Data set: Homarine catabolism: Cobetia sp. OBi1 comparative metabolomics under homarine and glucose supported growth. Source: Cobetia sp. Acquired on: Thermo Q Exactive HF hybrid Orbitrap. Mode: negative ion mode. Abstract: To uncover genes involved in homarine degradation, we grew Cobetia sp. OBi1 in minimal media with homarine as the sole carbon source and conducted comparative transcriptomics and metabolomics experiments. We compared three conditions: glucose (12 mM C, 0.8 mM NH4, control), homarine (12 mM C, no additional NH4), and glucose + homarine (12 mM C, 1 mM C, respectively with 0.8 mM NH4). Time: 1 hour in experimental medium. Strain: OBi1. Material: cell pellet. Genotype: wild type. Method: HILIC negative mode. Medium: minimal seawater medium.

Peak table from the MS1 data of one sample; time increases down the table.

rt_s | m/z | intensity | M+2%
1180 | 115.029 | 2.7e4 | -
1180 | 215.068 | 2.7e4 | -
1181 | 124.051 | 1.5e5 | -
1181 | 125.899 | 7.5e4 | -
1181 | 180.077 | 3.1e4 | -
1181 | 169.098 | 3.1e4 | -
1181 | 126.019 | 2.7e4 | -
1182 | 139.014 | 2.9e4 | -
1183 | 61.009 | 4.6e4 | -
1183 | 142.050 | 3.2e4 | -
1183 | 227.057 | 3.0e4 | -
1184 | 61.005 | 5.0e4 | -
1184 | 118.950 | 2.8e4 | -
1184 | 111.044 | 2.7e4 | -
1185 | 93.019 | 4.6e4 | -
1185 | 128.009 | 3.2e4 | -
1185 | 174.946 | 3.1e4 | -
1186 | 124.051 | 1.7e5 | -
1186 | 68.024 | 4.2e4 | -
1186 | 156.056 | 3.9e4 | -
1186 | 158.035 | 3.7e4 | -
1186 | 203.093 | 3.4e4 | -
1186 | 258.081 | 2.8e4 | -
1186 | 79.029 | 2.7e4 | -
1187 | 98.024 | 2.2e5 | -
1187 | 149.046 | 9.9e4 | -
1188 | 111.019 | 1.2e5 | -
1188 | 212.132 | 6.2e4 | -
1188 | 151.050 | 4.1e4 | -
1188 | 127.896 | 3.1e4 | -
1189 | 98.966 | 1.1e5 | -
1189 | 61.010 | 4.0e4 | -
1189 | 227.108 | 3.5e4 | -
1189 | 93.045 | 2.8e4 | -
1190 | 134.046 | 3.3e4 | -
1190 | 219.175 | 2.9e4 | -
1191 | 61.115 | 1.4e5 | -
1191 | 141.066 | 4.3e4 | -
1191 | 310.878 | 3.2e4 | -
1191 | 93.019 | 3.2e4 | -
1191 | 132.029 | 3.0e4 | -
1191 | 148.961 | 2.9e4 | -
1193 | 185.010 | 2.9e4 | -
1193 | 92.974 | 2.9e4 | -
1193 | 414.846 | 2.8e4 | -
1194 | 155.946 | 3.0e4 | -
1196 | 93.019 | 3.0e4 | -
1197 | 108.044 | 3.4e4 | -
1197 | 176.941 | 2.8e4 | -
1198 | 111.019 | 1.2e5 | -
1198 | 188.057 | 4.0e4 | -
1198 | 262.905 | 3.4e4 | -
1198 | 195.051 | 2.7e4 | -
1199 | 121.040 | 1.4e5 | -
1199 | 168.077 | 2.8e4 | -
1200 | 124.051 | 1.7e5 | -
1201 | 157.011 | 9.4e4 | -
1201 | 336.899 | 3.1e4 | -
1201 | 320.896 | 2.9e4 | -
1203 | 152.034 | 3.0e4 | -
1203 | 61.008 | 2.9e4 | -
1205 | 61.001 | 1.5e5 | -
1205 | 156.939 | 2.9e4 | -
1206 | 61.017 | 1.1e5 | -
1206 | 139.975 | 3.0e4 | -
1206 | 151.039 | 2.9e4 | -
1210 | 158.943 | 4.0e4 | -
1212 | 143.045 | 2.8e4 | -
1213 | 61.008 | 3.6e4 | -
1213 | 200.094 | 3.1e4 | -
1214 | 212.018 | 5.1e4 | -
1214 | 114.985 | 2.9e4 | -
1215 | 138.940 | 2.9e4 | -
1215 | 258.921 | 2.8e4 | -
1216 | 100.003 | 9.0e4 | -
1216 | 158.934 | 3.0e4 | -
1217 | 107.037 | 4.0e4 | -
1218 | 268.924 | 3.2e4 | -
1219 | 115.039 | 1.1e5 | -
1220 | 93.019 | 3.1e4 | -
1220 | 123.030 | 2.8e4 | -
1222 | 61.009 | 4.3e4 | -
1222 | 94.994 | 3.8e4 | -
1222 | 227.111 | 3.7e4 | -
1222 | 286.923 | 3.2e4 | -
1222 | 328.877 | 3.0e4 | -
1223 | 122.035 | 2.5e5 | -
1223 | 147.030 | 3.4e4 | -
1223 | 167.057 | 3.4e4 | -
1223 | 180.077 | 2.8e4 | -
1225 | 112.998 | 2.3e5 | -
1225 | 119.035 | 2.7e4 | -
1228 | 122.035 | 2.6e5 | -
1228 | 230.105 | 2.9e4 | -
1231 | 61.017 | 1.3e5 | -
1231 | 61.004 | 3.5e4 | -
1231 | 227.107 | 3.2e4 | -
1232 | 61.002 | 1.2e5 | -
1232 | 146.097 | 2.7e4 | -
1233 | 124.051 | 1.6e5 | -
1233 | 154.959 | 3.2e4 | -
1236 | 93.033 | 2.5e5 | -
1236 | 91.003 | 3.7e4 | -
1236 | 217.072 | 2.9e4 | -
1237 | 414.845 | 3.6e4 | -
1239 | 116.024 | 1.0e5 | -
1239 | 185.083 | 5.5e4 | -
1239 | 203.093 | 4.3e4 | -
1239 | 169.051 | 4.1e4 | -
1239 | 183.067 | 4.0e4 | -
1239 | 172.051 | 3.3e4 | -
1239 | 180.041 | 2.9e4 | -
1240 | 157.051 | 2.0e5 | -
1240 | 202.073 | 9.5e4 | -
1240 | 157.011 | 8.3e4 | -
1240 | 134.046 | 3.3e4 | -
1240 | 168.041 | 3.3e4 | -
1240 | 200.057 | 3.1e4 | -
1240 | 135.038 | 2.8e4 | -
1241 | 93.019 | 4.6e4 | -
1241 | 78.918 | 2.9e4 | -
1241 | 142.050 | 2.8e4 | -
1241 | 83.013 | 2.7e4 | -
1242 | 61.036 | 5.6e4 | -
1242 | 227.057 | 3.3e4 | -
1242 | 219.175 | 3.0e4 | -
1242 | 99.055 | 2.9e4 | -
1242 | 157.086 | 2.7e4 | -
1243 | 66.009 | 2.5e5 | -
1243 | 82.040 | 2.5e5 | -
1243 | 140.046 | 1.2e5 | -
1243 | 158.035 | 3.8e4 | -
1243 | 79.029 | 3.3e4 | -
1243 | 108.044 | 2.8e4 | -
1244 | 133.040 | 8.7e4 | -
1244 | 162.030 | 3.8e4 | -
1244 | 61.005 | 3.7e4 | -
1244 | 123.030 | 3.7e4 | -
1244 | 149.054 | 3.5e4 | -
1244 | 199.062 | 3.1e4 | -
1244 | 215.068 | 2.7e4 | -
1245 | 154.959 | 3.5e4 | -
1245 | 225.089 | 3.1e4 | -
1246 | 150.030 | 7.3e4 | -
1246 | 93.020 | 5.0e4 | -
1246 | 232.084 | 2.8e4 | -
1246 | 96.044 | 2.7e4 | -
1248 | 61.002 | 8.2e4 | -
1248 | 78.972 | 3.5e4 | -
1248 | 310.878 | 3.0e4 | -
1248 | 139.014 | 2.9e4 | -
1249 | 127.050 | 9.3e4 | -
1249 | 61.009 | 4.4e4 | -
1249 | 243.100 | 2.8e4 | -
1249 | 151.039 | 2.7e4 | -
1249 | 127.896 | 2.6e4 | -
1250 | 61.998 | 9.2e4 | -
1250 | 107.037 | 4.3e4 | -
1250 | 174.078 | 4.3e4 | -
1250 | 155.946 | 3.9e4 | -
1250 | 176.082 | 3.9e4 | -
1250 | 262.905 | 3.5e4 | -
1250 | 141.965 | 3.5e4 | -
1250 | 196.062 | 3.3e4 | -
1250 | 207.088 | 3.1e4 | -
1250 | 167.057 | 2.9e4 | -
1251 | 143.070 | 4.6e4 | -
1251 | 91.003 | 3.8e4 | -
1251 | 300.904 | 3.4e4 | -
1251 | 73.016 | 3.3e4 | -
1251 | 268.925 | 3.1e4 | -
1251 | 352.894 | 2.7e4 | -
1252 | 61.002 | 1.4e5 | -
1254 | 115.075 | 2.5e5 | -
1254 | 61.004 | 4.1e4 | -
1254 | 258.081 | 3.2e4 | -
1254 | 145.013 | 2.9e4 | -
1254 | 235.121 | 2.9e4 | -
1255 | 164.065 | 3.1e4 | -
1255 | 114.055 | 2.8e4 | -
1257 | 112.998 | 2.5e5 | -
1257 | 334.896 | 2.8e4 | -
1258 | 212.938 | 2.7e4 | -
1259 | 142.962 | 3.2e4 | -
1263 | 132.983 | 5.1e4 | -
1263 | 219.088 | 3.3e4 | -
1265 | 98.966 | 8.9e4 | -
1267 | 96.976 | 2.6e5 | -
1267 | 198.954 | 3.0e4 | -
1268 | 129.091 | 7.8e4 | -
1269 | 61.001 | 1.7e5 | -
1269 | 132.029 | 3.5e4 | -
1269 | 169.051 | 2.8e4 | -
1271 | 171.019 | 2.9e4 | -
1271 | 145.013 | 2.7e4 | -
1274 | 311.169 | 2.9e4 | -
1277 | 61.004 | 4.4e4 | -
1278 | 157.908 | 3.3e4 | -
1278 | 414.846 | 3.3e4 | -
1278 | 286.923 | 2.8e4 | -
